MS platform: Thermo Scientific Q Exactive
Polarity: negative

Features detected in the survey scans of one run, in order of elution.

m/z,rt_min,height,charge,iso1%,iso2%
285.171,4.04,4.9e5,-,-,-
297.171,4.04,4.7e5,-,-,-
229.072,4.04,4.7e5,-,-,-
239.093,4.04,4.4e5,-,-,-
315.182,4.04,4.1e5,-,-,-
335.127,4.04,4.1e5,-,-,-
283.119,4.04,4.1e5,-,-,-
229.181,4.04,4.0e5,-,-,-
183.066,4.04,3.8e5,-,-,-
279.101,4.04,3.6e5,-,-,-
271.192,4.04,3.6e5,-,-,-
99.045,4.04,3.5e5,-,-,-
199.098,4.04,3.5e5,-,-,-
379.153,4.04,3.3e5,-,-,-
307.096,4.04,3.2e5,-,-,-
271.083,4.04,3.0e5,-,-,-
319.132,4.04,2.9e5,-,-,-
171.066,4.04,2.9e5,-,-,-
508.276,4.04,2.8e5,-,-,-
217.072,4.04,2.8e5,-,-,-
357.156,4.04,2.7e5,-,-,-
411.348,4.04,2.6e5,-,-,-
291.137,4.04,2.6e5,-,-,-
383.317,4.04,2.4e5,-,-,-
225.113,4.04,2.4e5,-,-,-
371.209,4.04,2.3e5,-,-,-
844.566,4.04,7.2e5,1,48,-
201.077,4.04,4.6e5,-,-,-
136.077,4.04,3.3e5,-,-,-
293.117,4.04,2.8e5,-,-,-
127.077,4.04,2.6e5,-,-,-
293.080,4.04,2.6e5,-,-,-
840.577,4.05,1.6e6,1,53,16
818.532,4.05,8.4e5,1,49,-
334.252,4.05,6.3e5,1,21,-
333.111,4.05,4.9e5,-,-,-
738.509,4.05,4.2e5,1,44,-
331.480,4.05,2.3e5,-,-,-
269.080,4.06,3.0e5,-,-,-
817.536,4.06,1.0e6,-,-,-
